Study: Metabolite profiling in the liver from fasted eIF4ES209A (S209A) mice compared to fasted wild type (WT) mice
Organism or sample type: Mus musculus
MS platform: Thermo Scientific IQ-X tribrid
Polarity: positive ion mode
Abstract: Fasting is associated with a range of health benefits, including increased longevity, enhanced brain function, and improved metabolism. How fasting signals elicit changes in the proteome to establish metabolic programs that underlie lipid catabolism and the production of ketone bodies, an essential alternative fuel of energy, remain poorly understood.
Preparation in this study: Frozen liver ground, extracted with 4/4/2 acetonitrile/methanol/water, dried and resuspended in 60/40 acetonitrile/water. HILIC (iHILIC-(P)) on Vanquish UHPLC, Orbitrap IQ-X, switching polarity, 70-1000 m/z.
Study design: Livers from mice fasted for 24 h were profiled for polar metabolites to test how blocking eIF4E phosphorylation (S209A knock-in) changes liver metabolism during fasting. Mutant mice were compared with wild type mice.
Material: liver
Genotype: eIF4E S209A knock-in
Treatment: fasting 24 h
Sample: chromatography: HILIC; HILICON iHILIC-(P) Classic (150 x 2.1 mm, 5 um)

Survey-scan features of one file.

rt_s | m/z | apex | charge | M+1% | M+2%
425 | 388.174 | 2.8e5 | - | - | -
425 | 822.117 | 2.7e5 | 1 | 73 | 88
425 | 342.132 | 2.2e5 | - | - | -
425 | 245.080 | 2.2e5 | - | - | -
425 | 495.110 | 1.7e5 | 1 | 15 | -
425 | 814.105 | 1.7e5 | 1 | 81 | 33
425 | 879.109 | 1.6e5 | 1 | 62 | -
425 | 947.131 | 1.4e5 | 2 | 68 | -
425 | 938.618 | 1.2e5 | 1 | 68 | -
425 | 348.071 | 1.1e5 | - | - | -
425 | 620.125 | 1.1e5 | - | - | -
425 | 751.597 | 9.8e4 | 1 | 75 | -
425 | 785.183 | 6.3e4 | - | - | -
425 | 393.079 | 5.1e4 | - | - | -
425 | 83.454 | 5.0e4 | - | - | -
425 | 748.119 | 4.7e4 | - | - | -
425 | 145.045 | 4.4e4 | - | - | -
426 | 127.021 | 5.8e5 | - | - | -
426 | 688.589 | 5.7e5 | 2 | 43 | -
426 | 813.604 | 4.8e5 | 1 | 72 | 22
426 | 161.092 | 4.8e5 | 1 | 7 | -
426 | 697.102 | 4.4e5 | 2 | 46 | -
426 | 768.122 | 3.4e5 | 2 | 51 | -
426 | 699.108 | 2.9e5 | 1 | 23 | 13
426 | 949.137 | 2.4e5 | 1 | 32 | 23
426 | 884.624 | 1.7e5 | 2 | 53 | -
426 | 518.093 | 1.6e5 | - | - | -
426 | 876.611 | 1.5e5 | 1 | 78 | 42
426 | 630.075 | 1.4e5 | - | - | -
426 | 690.088 | 1.3e5 | 2 | 73 | -
426 | 822.617 | 1.2e5 | 2 | 160 | -
426 | 790.194 | 1.0e5 | - | - | -
426 | 893.138 | 8.7e4 | - | - | -
426 | 939.119 | 6.3e4 | 2 | 133 | -
426 | 415.150 | 6.1e4 | - | - | -
426 | 255.029 | 5.7e4 | - | - | -
426 | 121.062 | 4.7e4 | - | - | -
426 | 97.345 | 4.6e4 | - | - | -
426 | 956.643 | 4.4e4 | - | - | -
426 | 626.582 | 4.2e4 | - | - | -
426 | 387.037 | 3.9e4 | - | - | -
426 | 125.266 | 3.8e4 | - | - | -
426 | 156.519 | 3.7e4 | - | - | -
428 | 689.588 | 3.5e5 | 1 | 27 | -
428 | 665.180 | 2.6e5 | 1 | 19 | 23
428 | 759.609 | 1.7e5 | 2 | 61 | -
428 | 215.103 | 1.6e5 | - | - | -
428 | 324.846 | 1.6e5 | - | - | -
428 | 227.103 | 1.2e5 | - | - | -
428 | 450.257 | 1.0e5 | - | - | -
428 | 505.060 | 1.0e5 | - | - | -
428 | 72.534 | 8.7e4 | - | - | -
428 | 823.617 | 8.3e4 | - | - | -
428 | 831.628 | 8.3e4 | - | - | -
428 | 322.848 | 8.1e4 | - | - | -
428 | 915.209 | 8.0e4 | - | - | -
428 | 72.533 | 7.9e4 | - | - | -
428 | 245.150 | 7.1e4 | - | - | -
428 | 326.844 | 6.5e4 | - | - | -
428 | 216.087 | 6.1e4 | - | - | -
428 | 125.651 | 5.8e4 | - | - | -
428 | 542.069 | 4.7e4 | - | - | -
429 | 380.113 | 6.0e5 | 1 | 13 | -
429 | 235.913 | 4.7e5 | - | - | -
429 | 210.089 | 3.3e5 | - | - | -
429 | 265.086 | 7.7e4 | - | - | -
429 | 366.152 | 6.2e4 | - | - | -
429 | 405.162 | 5.7e4 | - | - | -
429 | 501.223 | 5.3e4 | - | - | -
429 | 130.022 | 4.5e4 | - | - | -
429 | 210.899 | 4.5e4 | - | - | -
429 | 895.134 | 4.4e4 | - | - | -
430 | 233.915 | 5.4e5 | - | - | -
430 | 277.140 | 3.1e5 | - | - | -
430 | 294.119 | 1.8e5 | - | - | -
430 | 361.209 | 1.6e5 | - | - | -
430 | 252.034 | 1.5e5 | - | - | -
430 | 76.538 | 1.2e5 | - | - | -
430 | 76.539 | 1.1e5 | - | - | -
430 | 126.009 | 1.0e5 | - | - | -
430 | 398.034 | 9.5e4 | - | - | -
430 | 345.097 | 7.6e4 | - | - | -
430 | 284.126 | 6.6e4 | - | - | -
430 | 105.954 | 6.0e4 | - | - | -
430 | 778.128 | 5.6e4 | - | - | -
430 | 170.081 | 5.2e4 | - | - | -
430 | 200.103 | 4.7e4 | - | - | -
430 | 333.087 | 3.6e4 | - | - | -
432 | 266.124 | 3.8e5 | 1 | 8 | -
432 | 127.019 | 3.3e5 | - | - | -
432 | 788.134 | 3.1e5 | 1 | 24 | 26
432 | 260.161 | 2.5e5 | - | - | -
432 | 148.004 | 2.4e5 | - | - | -
432 | 121.966 | 1.8e5 | - | - | -
432 | 103.956 | 1.4e5 | - | - | -
432 | 913.148 | 1.2e5 | - | - | -
432 | 248.112 | 1.1e5 | - | - | -
432 | 237.911 | 1.1e5 | - | - | -
432 | 523.049 | 1.0e5 | - | - | -
432 | 126.032 | 9.1e4 | - | - | -
432 | 365.113 | 7.9e4 | - | - | -
432 | 123.964 | 7.7e4 | - | - | -
432 | 196.064 | 7.3e4 | - | - | -
432 | 127.028 | 7.2e4 | - | - | -
432 | 634.301 | 4.9e4 | - | - | -
432 | 340.199 | 4.7e4 | - | - | -
432 | 174.076 | 4.7e4 | - | - | -
432 | 205.118 | 4.2e4 | - | - | -
432 | 212.897 | 4.1e4 | - | - | -
432 | 179.049 | 3.6e4 | - | - | -
433 | 663.119 | 5.7e5 | 1 | 19 | 20
433 | 538.105 | 3.2e5 | 1 | 17 | -
433 | 175.071 | 1.7e5 | - | - | -
433 | 214.119 | 1.5e5 | - | - | -
433 | 173.092 | 8.7e4 | - | - | -
433 | 198.043 | 6.6e4 | - | - | -
433 | 324.149 | 6.3e4 | - | - | -
433 | 329.146 | 5.3e4 | - | - | -
433 | 294.155 | 4.6e4 | - | - | -
433 | 163.978 | 4.2e4 | - | - | -
433 | 178.071 | 3.9e4 | - | - | -
433 | 157.061 | 3.9e4 | - | - | -
433 | 189.114 | 3.7e4 | - | - | -
435 | 677.174 | 2.4e5 | 3 | 63 | -
435 | 189.123 | 2.4e5 | - | - | -
435 | 77.283 | 2.4e5 | - | - | -
435 | 225.087 | 1.9e5 | - | - | -
435 | 274.092 | 1.3e5 | - | - | -
435 | 87.545 | 1.2e5 | - | - | -
435 | 812.206 | 9.4e4 | - | - | -
435 | 222.097 | 9.0e4 | - | - | -
435 | 245.113 | 9.0e4 | - | - | -
435 | 87.546 | 8.7e4 | - | - | -
435 | 221.092 | 7.3e4 | - | - | -
435 | 304.151 | 6.9e4 | - | - | -
435 | 351.159 | 6.5e4 | - | - | -
435 | 261.108 | 6.1e4 | - | - | -
435 | 256.082 | 5.7e4 | - | - | -
435 | 837.609 | 5.6e4 | - | - | -
435 | 172.097 | 5.6e4 | - | - | -
435 | 260.172 | 5.2e4 | - | - | -
435 | 194.154 | 5.1e4 | - | - | -
435 | 358.198 | 5.0e4 | - | - | -
435 | 289.188 | 4.9e4 | - | - | -
435 | 305.102 | 4.1e4 | - | - | -
436 | 247.129 | 5.8e5 | - | - | -
436 | 86.060 | 5.5e5 | - | - | -
436 | 122.081 | 5.1e5 | - | - | -
436 | 231.069 | 5.1e5 | - | - | -
436 | 308.092 | 3.5e5 | 1 | 30 | -
436 | 77.282 | 3.1e5 | - | - | -
436 | 307.114 | 2.6e5 | - | - | -
436 | 226.180 | 2.3e5 | - | - | -
436 | 246.091 | 2.1e5 | - | - | -
436 | 233.084 | 2.0e5 | - | - | -
436 | 234.053 | 1.3e5 | - | - | -
436 | 345.189 | 1.2e5 | - | - | -
436 | 198.097 | 1.1e5 | - | - | -
436 | 127.039 | 1.1e5 | - | - | -
436 | 813.209 | 1.1e5 | - | - | -
436 | 114.055 | 1.0e5 | - | - | -
436 | 226.075 | 9.4e4 | - | - | -
436 | 677.006 | 9.4e4 | 3 | 176 | -
436 | 665.502 | 6.2e4 | - | - | -
436 | 402.145 | 4.6e4 | - | - | -
436 | 186.076 | 4.4e4 | - | - | -
438 | 575.143 | 4.9e5 | 1 | 20 | -
438 | 290.071 | 4.6e5 | - | - | -
438 | 318.130 | 3.4e5 | - | - | -
438 | 812.607 | 2.8e5 | - | - | -
438 | 148.061 | 2.8e5 | - | - | -
438 | 298.097 | 2.6e5 | - | - | -
438 | 812.808 | 2.1e5 | - | - | -
438 | 467.155 | 2.0e5 | - | - | -
438 | 203.103 | 2.0e5 | - | - | -
438 | 97.028 | 1.9e5 | - | - | -
438 | 375.152 | 1.9e5 | - | - | -
438 | 310.057 | 1.7e5 | - | - | -
438 | 292.018 | 1.4e5 | - | - | -
438 | 665.670 | 7.0e4 | - | - | -
439 | 441.184 | 5.4e5 | - | - | -
439 | 261.102 | 3.8e5 | - | - | -
439 | 157.074 | 3.7e5 | - | - | -
439 | 95.060 | 3.4e5 | - | - | -
439 | 314.137 | 3.4e5 | - | - | -
439 | 401.215 | 3.3e5 | - | - | -
439 | 204.123 | 3.3e5 | - | - | -
439 | 244.075 | 3.1e5 | - | - | -
439 | 812.407 | 2.9e5 | - | - | -
439 | 248.170 | 2.9e5 | - | - | -
439 | 127.033 | 2.3e5 | - | - | -
439 | 245.083 | 1.8e5 | - | - | -
439 | 374.158 | 1.7e5 | - | - | -
439 | 86.096 | 1.6e5 | - | - | -
439 | 798.398 | 1.5e5 | - | - | -
439 | 416.134 | 1.5e5 | - | - | -
439 | 228.098 | 1.5e5 | - | - | -
439 | 665.334 | 1.5e5 | - | - | -
439 | 798.600 | 1.4e5 | - | - | -
439 | 84.044 | 1.4e5 | - | - | -
